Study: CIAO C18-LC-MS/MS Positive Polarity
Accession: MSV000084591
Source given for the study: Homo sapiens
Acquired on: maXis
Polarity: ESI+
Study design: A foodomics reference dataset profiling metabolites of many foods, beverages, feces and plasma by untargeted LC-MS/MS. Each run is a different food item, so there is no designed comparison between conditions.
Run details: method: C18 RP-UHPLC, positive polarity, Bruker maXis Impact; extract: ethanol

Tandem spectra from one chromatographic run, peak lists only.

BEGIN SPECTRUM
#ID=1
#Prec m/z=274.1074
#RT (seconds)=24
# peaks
mass=215.093;height=100,
mass=274.107;height=35,
mass=200.069;height=20,
mass=216.097;height=18
END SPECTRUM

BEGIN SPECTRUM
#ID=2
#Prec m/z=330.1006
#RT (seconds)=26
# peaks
mass=223.042;height=100,
mass=224.045;height=15,
mass=190.007;height=13,
mass=191.071;height=11,
mass=225.041;height=8,
mass=208.019;height=8,
mass=179.015;height=7,
mass=151.021;height=5,
mass=176.047;height=5,
mass=191.017;height=5,
mass=167.073;height=5,
mass=183.089;height=4,
mass=123.080;height=4,
mass=136.075;height=4,
mass=193.033;height=4,
mass=207.085;height=4,
mass=147.043;height=4,
mass=192.074;height=4,
mass=110.067;height=4,
mass=162.014;height=4,
mass=282.149;height=3,
mass=170.993;height=3,
mass=123.026;height=3
END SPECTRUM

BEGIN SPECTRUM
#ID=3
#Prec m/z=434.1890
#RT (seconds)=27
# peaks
mass=434.190;height=100,
mass=201.068;height=44,
mass=169.095;height=31,
mass=323.153;height=22,
mass=127.086;height=17,
mass=392.173;height=17,
mass=306.129;height=14,
mass=112.038;height=13,
mass=417.172;height=13,
mass=112.112;height=12,
mass=251.124;height=11,
mass=240.169;height=11,
mass=289.167;height=10,
mass=272.111;height=9,
mass=308.125;height=9,
mass=235.055;height=8,
mass=374.159;height=8,
mass=304.114;height=8,
mass=416.181;height=8,
mass=388.180;height=7,
mass=197.034;height=6,
mass=107.994;height=6,
mass=222.159;height=6,
mass=389.177;height=6,
mass=216.123;height=6,
mass=165.100;height=6,
mass=165.054;height=6,
mass=239.058;height=6,
mass=183.113;height=6,
mass=319.121;height=5,
mass=375.164;height=5
END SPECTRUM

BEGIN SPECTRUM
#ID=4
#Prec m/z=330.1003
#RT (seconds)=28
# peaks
mass=223.042;height=100,
mass=208.019;height=13,
mass=224.044;height=12,
mass=190.007;height=8,
mass=167.069;height=7,
mass=191.071;height=5,
mass=207.090;height=5,
mass=179.016;height=5,
mass=162.012;height=5,
mass=193.029;height=5,
mass=176.048;height=4,
mass=151.020;height=4,
mass=301.089;height=4
END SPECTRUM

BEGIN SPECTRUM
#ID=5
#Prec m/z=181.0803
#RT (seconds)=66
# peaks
mass=124.050;height=100,
mass=123.079;height=37,
mass=96.054;height=13,
mass=125.052;height=11,
mass=97.968;height=7,
mass=137.093;height=6,
mass=91.055;height=5,
mass=95.088;height=4,
mass=108.058;height=4,
mass=131.976;height=4,
mass=135.094;height=4,
mass=69.044;height=3,
mass=109.065;height=3
END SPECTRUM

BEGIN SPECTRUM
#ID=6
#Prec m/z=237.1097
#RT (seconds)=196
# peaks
mass=144.080;height=100,
mass=123.082;height=17,
mass=117.068;height=15,
mass=143.071;height=13,
mass=121.063;height=6,
mass=193.045;height=6,
mass=115.052;height=5,
mass=145.099;height=5,
mass=175.032;height=5,
mass=130.076;height=4,
mass=79.055;height=4,
mass=103.054;height=4,
mass=135.116;height=4,
mass=131.081;height=4,
mass=207.049;height=4,
mass=149.054;height=4,
mass=161.097;height=4
END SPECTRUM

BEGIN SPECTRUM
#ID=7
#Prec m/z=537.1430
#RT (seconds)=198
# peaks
mass=223.027;height=100,
mass=205.016;height=97,
mass=241.038;height=79,
mass=371.079;height=45,
mass=389.088;height=25,
mass=187.007;height=11,
mass=224.030;height=10,
mass=267.119;height=10,
mass=206.017;height=9,
mass=377.144;height=8,
mass=295.115;height=7,
mass=242.039;height=7,
mass=259.052;height=6,
mass=372.081;height=6,
mass=295.151;height=5,
mass=390.092;height=5,
mass=279.113;height=4,
mass=321.068;height=4,
mass=309.132;height=4,
mass=281.135;height=4,
mass=265.103;height=3
END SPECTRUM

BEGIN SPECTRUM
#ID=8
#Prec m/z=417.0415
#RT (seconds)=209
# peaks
mass=258.100;height=100,
mass=216.089;height=72,
mass=338.057;height=18,
mass=202.107;height=14,
mass=259.102;height=13,
mass=215.083;height=13,
mass=216.124;height=10,
mass=217.074;height=8,
mass=145.049;height=7,
mass=195.064;height=4,
mass=197.129;height=4,
mass=123.115;height=4,
mass=339.063;height=4,
mass=197.068;height=4,
mass=296.048;height=4,
mass=415.204;height=3,
mass=320.131;height=3
END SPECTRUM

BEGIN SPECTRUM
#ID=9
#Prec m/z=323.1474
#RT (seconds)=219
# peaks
mass=164.070;height=100,
mass=136.075;height=44,
mass=182.082;height=12,
mass=124.075;height=9,
mass=323.146;height=8,
mass=165.075;height=6,
mass=126.091;height=4,
mass=120.080;height=4,
mass=96.082;height=4,
mass=137.059;height=4,
mass=209.083;height=4,
mass=109.065;height=3,
mass=162.091;height=3,
mass=235.126;height=3,
mass=125.078;height=3
END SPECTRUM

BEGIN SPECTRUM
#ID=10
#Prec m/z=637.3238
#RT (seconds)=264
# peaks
mass=344.172;height=100,
mass=343.164;height=48,
mass=637.323;height=43,
mass=345.175;height=19,
mass=512.240;height=18,
mass=469.256;height=18,
mass=633.840;height=14,
mass=333.064;height=11,
mass=634.344;height=11,
mass=470.261;height=8,
mass=209.079;height=7,
mass=329.151;height=6,
mass=327.172;height=5,
mass=197.078;height=5,
mass=635.318;height=5,
mass=510.212;height=5,
mass=325.164;height=5,
mass=323.146;height=5,
mass=153.053;height=5,
mass=123.040;height=5,
mass=255.120;height=5,
mass=180.102;height=4,
mass=367.178;height=4,
mass=295.151;height=4,
mass=295.112;height=4,
mass=511.224;height=4,
mass=193.087;height=4,
mass=267.122;height=4,
mass=181.084;height=4,
mass=309.125;height=4,
mass=335.147;height=3,
mass=326.161;height=3
END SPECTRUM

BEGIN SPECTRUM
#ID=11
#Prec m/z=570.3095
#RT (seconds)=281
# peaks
mass=412.322;height=100,
mass=510.290;height=92,
mass=570.310;height=72,
mass=353.179;height=46,
mass=430.331;height=42,
mass=255.210;height=37,
mass=511.290;height=28,
mass=394.308;height=27,
mass=413.324;height=26,
mass=463.253;height=25,
mass=492.278;height=25,
mass=472.343;height=20,
mass=161.132;height=18,
mass=365.285;height=15,
mass=454.337;height=14,
mass=568.291;height=14,
mass=410.305;height=14,
mass=508.273;height=12,
mass=354.180;height=11,
mass=165.091;height=11,
mass=431.335;height=10,
mass=473.344;height=10,
mass=273.219;height=8,
mass=395.312;height=7,
mass=366.289;height=7,
mass=512.290;height=7,
mass=464.252;height=7,
mass=253.190;height=7,
mass=552.299;height=6,
mass=351.167;height=6,
mass=490.351;height=6,
mass=121.063;height=6,
mass=179.107;height=6,
mass=161.095;height=5,
mass=455.339;height=5,
mass=159.114;height=5
END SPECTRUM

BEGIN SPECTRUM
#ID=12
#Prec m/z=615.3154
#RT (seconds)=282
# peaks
mass=492.246;height=100,
mass=615.316;height=59,
mass=202.083;height=56,
mass=315.169;height=39,
mass=367.163;height=37,
mass=327.168;height=36,
mass=190.083;height=36,
mass=490.232;height=31,
mass=365.149;height=30,
mass=148.074;height=27,
mass=493.253;height=25,
mass=491.235;height=22,
mass=366.151;height=21,
mass=613.299;height=20,
mass=325.156;height=15,
mass=313.153;height=15,
mass=123.041;height=13,
mass=448.256;height=13,
mass=281.160;height=12,
mass=595.349;height=11,
mass=323.169;height=11,
mass=316.173;height=10,
mass=311.147;height=10,
mass=158.096;height=8,
mass=295.152;height=8,
mass=341.157;height=7,
mass=209.078;height=7,
mass=470.267;height=7,
mass=223.093;height=7,
mass=508.212;height=7,
mass=368.166;height=6,
mass=180.101;height=6,
mass=357.150;height=5,
mass=181.084;height=5,
mass=573.338;height=5,
mass=137.058;height=5
END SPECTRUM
